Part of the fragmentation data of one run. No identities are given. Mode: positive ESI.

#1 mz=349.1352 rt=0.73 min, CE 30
# STRONG
349.1340
# MEDIUM
60.0808 267.0607
# WEAK
62.9814 79.9815 158.0227

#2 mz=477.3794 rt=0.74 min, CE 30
# STRONG
102.1276
# MEDIUM
60.0807 119.0856 120.0889

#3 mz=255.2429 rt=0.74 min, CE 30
# STRONG
255.2440
# MEDIUM
65.0735 90.8711 93.8782 104.9925 111.0795 127.1113 142.1235 151.1488 156.1385 216.2658

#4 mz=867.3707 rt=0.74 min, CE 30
# STRONG
453.1672
# WEAK
454.1702

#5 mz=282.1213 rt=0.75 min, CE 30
# STRONG
60.0807
# MEDIUM
104.9926 282.1190
# WEAK
61.9091 120.0448

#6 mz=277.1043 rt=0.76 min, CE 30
# STRONG
277.1067
# MEDIUM
68.9087 100.1128 149.0228 273.2085

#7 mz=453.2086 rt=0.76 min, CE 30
# STRONG
197.1899 299.2039 332.8435

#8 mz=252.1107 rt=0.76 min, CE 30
# STRONG
177.7948 193.0959 241.1911

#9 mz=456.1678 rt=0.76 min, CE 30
# STRONG
456.1702
# MEDIUM
102.0910
# WEAK
68.9031 355.7559

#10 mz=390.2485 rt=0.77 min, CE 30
# STRONG
102.0913 390.2491
# MEDIUM
53.9772 60.0808 149.0242

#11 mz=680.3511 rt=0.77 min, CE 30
# STRONG
266.1478 437.1923
# MEDIUM
184.0732 328.9696 423.3206
# WEAK
101.0596 216.2234 443.9930

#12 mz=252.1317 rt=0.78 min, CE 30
# STRONG
252.1319
# WEAK
52.0801 59.0491

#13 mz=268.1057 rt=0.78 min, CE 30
# STRONG
59.0490 60.0806 89.0598 103.0750 104.9923 210.1853 250.2165 268.1051
# MEDIUM
68.9020 95.1314 101.1311 120.9348 237.7400 249.2333

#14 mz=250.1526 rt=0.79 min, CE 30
# STRONG
81.0698 250.1519
# MEDIUM
59.0492 89.0594 106.0863 107.0892 108.0905 114.0048 127.0498 136.0627 137.8782 149.0967 170.0558

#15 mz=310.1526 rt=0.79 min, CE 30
# STRONG
88.1119
# MEDIUM
106.8921

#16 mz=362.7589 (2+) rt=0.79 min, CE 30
# STRONG
102.0912 362.7587
# MEDIUM
123.1165 140.1433 202.1072 212.1643 312.7142 313.2146 341.2429 541.3490 585.3747
# WEAK
81.0696 171.1252 542.3508

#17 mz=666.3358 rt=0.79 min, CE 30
# STRONG
252.1319
# MEDIUM
184.0736 437.1921
# WEAK
86.0961 150.0704 437.4289

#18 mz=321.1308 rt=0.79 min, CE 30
# STRONG
80.9387 100.1120 102.0915 123.1164 215.1506

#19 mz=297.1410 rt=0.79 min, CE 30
# STRONG
91.9145 109.1011 133.0655 136.0626 137.8512 146.1917 208.9678 279.2412

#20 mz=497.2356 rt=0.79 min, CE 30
# STRONG
184.1700
# MEDIUM
120.0810 199.7619 362.0587

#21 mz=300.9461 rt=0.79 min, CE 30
# STRONG
69.0699 89.0598 102.0913 123.1164 128.0707 159.0653 168.1745 199.1817 200.1294 220.1068
# MEDIUM
58.0613 202.1048 264.2317

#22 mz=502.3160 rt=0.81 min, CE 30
# STRONG
88.1119
# WEAK
72.0808 86.0966 87.0916 88.0759 89.1075 119.0849 123.1124 129.0544 143.0181 225.1139 278.2668

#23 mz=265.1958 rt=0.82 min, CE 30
# STRONG
60.0808 102.0911 123.1163 146.1185 265.1921
# MEDIUM
64.8936 215.1508

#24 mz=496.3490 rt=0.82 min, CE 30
# STRONG
184.0740 184.1692 364.2111 496.3529
# MEDIUM
104.9800 105.9589

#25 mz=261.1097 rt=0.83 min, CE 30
# STRONG
88.0757 144.0449 154.1588 261.1066
# MEDIUM
59.0485 104.9296 125.0957 155.1630 223.1562

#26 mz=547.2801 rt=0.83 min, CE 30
# STRONG
133.0759
# WEAK
119.0853 134.0794

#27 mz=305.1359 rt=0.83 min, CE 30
# STRONG
169.7370 305.1331

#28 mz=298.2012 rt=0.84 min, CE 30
# STRONG
84.0810 104.0069 123.1169 136.0618 167.1438 216.1225 242.1401 280.2262 298.2030

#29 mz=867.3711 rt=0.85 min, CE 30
# STRONG
453.1672
# WEAK
184.0731 437.1938 454.1711

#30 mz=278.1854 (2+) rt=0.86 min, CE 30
# STRONG
115.0755 123.1165 159.0648 171.1254 210.1230 216.1230 258.1699
# MEDIUM
149.0237 208.0102 218.1015 280.1573 388.5055 493.8683 495.6911

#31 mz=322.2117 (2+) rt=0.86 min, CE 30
# STRONG
72.8228 102.0912 123.1167 145.9359 164.6102 190.0131 193.1382 211.0905 215.1523 260.1488 272.1665 322.2089 411.3444 487.2994

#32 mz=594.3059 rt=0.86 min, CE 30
# STRONG
183.0915
# WEAK
184.0945

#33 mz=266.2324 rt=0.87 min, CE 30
# STRONG
60.0807
# WEAK
86.9995 210.0867 217.9116 248.2024

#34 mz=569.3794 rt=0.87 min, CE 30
# STRONG
298.2007 569.3854
# MEDIUM
120.8317 148.1088 166.1598 253.8216 437.3383 470.2475 522.3804

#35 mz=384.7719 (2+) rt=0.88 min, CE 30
# STRONG
102.0911 384.7718 585.3741
# MEDIUM
123.1166 202.1068 234.1771 586.3775
# WEAK
81.0698 103.0945 128.1068 284.1854 302.1952 402.2137 707.4850

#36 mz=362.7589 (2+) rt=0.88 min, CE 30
# STRONG
102.0910 155.0700 156.1016 233.1326 312.7133 362.7592
# MEDIUM
99.0444 123.1171 149.0750 202.1078 220.1184 313.2155 345.1849 541.3507

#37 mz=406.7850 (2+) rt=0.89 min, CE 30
# STRONG
102.0911 406.7848 629.3983
# MEDIUM
123.1168 146.1173 184.1704 215.1519 256.1926 356.7439 585.3778 630.4036
# WEAK
134.7907 144.5296 357.2403

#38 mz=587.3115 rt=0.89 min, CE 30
# STRONG
173.1071
# WEAK
174.1110

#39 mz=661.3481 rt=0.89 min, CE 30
# STRONG
247.1437
# WEAK
86.0970 184.0735 200.9911 223.8139 248.9925 320.2040 382.7877

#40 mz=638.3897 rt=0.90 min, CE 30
# STRONG
119.0856 184.0734 591.6679

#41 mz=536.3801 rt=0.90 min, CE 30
# STRONG
77.2124 85.2081 102.4105 190.6222 209.0600 536.3854

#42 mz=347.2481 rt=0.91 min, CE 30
# STRONG
347.2496
# WEAK
73.5114 123.5634 173.1637 258.5535

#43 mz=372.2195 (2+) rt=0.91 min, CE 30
# STRONG
88.1119 102.0911 102.1282 123.1171 193.1389 216.1244 265.1599 267.1793 346.1517 446.2371
# MEDIUM
79.6908 146.1190 181.9745 322.1738

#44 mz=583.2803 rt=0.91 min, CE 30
# STRONG
169.0759
# WEAK
200.1278 444.8852

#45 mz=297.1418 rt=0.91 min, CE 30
# STRONG
123.0799 123.1170 133.0648 297.1389

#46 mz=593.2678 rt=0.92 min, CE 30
# STRONG
179.0638
# MEDIUM
63.2579 65.1232 67.4840 73.2015 78.2488 89.8393 156.5759 180.1011

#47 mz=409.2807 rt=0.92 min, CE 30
# STRONG
196.0711 309.1925 409.2797
# MEDIUM
252.1344 253.1294 269.1616 353.2157
# WEAK
108.0040

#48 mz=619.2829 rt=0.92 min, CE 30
# STRONG
205.0792
# MEDIUM
164.0399
# WEAK
67.9661 72.9017 86.0966 206.0826 233.1641 235.0623 517.4906

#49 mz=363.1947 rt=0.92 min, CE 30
# STRONG
69.0337 102.0913 123.1171 140.1433 156.1022 202.1079 212.1632
# MEDIUM
156.0750

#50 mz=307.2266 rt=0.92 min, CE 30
# STRONG
109.1012 159.0648 275.3246 307.2288

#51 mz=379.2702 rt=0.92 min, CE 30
# STRONG
379.2686
# MEDIUM
58.9489 66.0286 69.0700 184.1693 196.0726 200.9930 214.9508 278.3440

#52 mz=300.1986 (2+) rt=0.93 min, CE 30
# STRONG
102.0911 123.1167 193.1384 216.1227 300.1985 302.1961
# MEDIUM
159.0652 193.6400 202.1068 217.1255 416.2278
# WEAK
81.0697 234.1776 303.1997

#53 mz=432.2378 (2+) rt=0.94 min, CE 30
# STRONG
102.0912 119.0854 120.0887 202.1074 334.7283 434.7795 435.2787
# MEDIUM
121.0920 123.1165 135.0804 136.0835 284.1862 585.3755 685.3870

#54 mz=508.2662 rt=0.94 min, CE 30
# STRONG
99.0801 293.2114 336.0323 367.2478
# MEDIUM
190.1549 236.1024 337.0288 385.8652

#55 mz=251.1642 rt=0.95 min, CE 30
# STRONG
59.0493 63.9852 81.0701 89.0593 109.1000 111.0797 127.1118 137.1322 159.8143 251.1605

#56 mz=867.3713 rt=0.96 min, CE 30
# STRONG
453.1667
# MEDIUM
184.0728
# WEAK
134.0886 302.8953 311.0569 329.1873 454.1751

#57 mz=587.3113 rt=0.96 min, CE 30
# STRONG
173.1071 174.1103
# MEDIUM
175.1143
# WEAK
91.9739 230.1861

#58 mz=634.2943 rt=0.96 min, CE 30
# STRONG
220.0901
# MEDIUM
184.0733
# WEAK
110.9942 145.0761 163.0325 292.1426 396.1267

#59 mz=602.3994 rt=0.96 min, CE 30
# STRONG
602.3978
# MEDIUM
102.0907 184.1700 185.1729 189.0477 216.1243 217.1266 218.1281 298.1978 299.2035 300.2075 578.8607
# WEAK
100.9484 155.0419

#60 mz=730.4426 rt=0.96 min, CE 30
# STRONG
184.0734 184.1693 316.2385
# WEAK
132.0369 308.0754

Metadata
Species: Caenorhabditis elegans
Mass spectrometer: Thermo Orbitrap ID-X Tribrid
Method: positive mode lipidomics, C18
Material: whole worms (day 1 adults)
Time: day 1 adult
Medium: NGM plates with OP50, 51 mM NaCl
Genotype: wild type
Run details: sample source: C.Elegans tissue
Dataset: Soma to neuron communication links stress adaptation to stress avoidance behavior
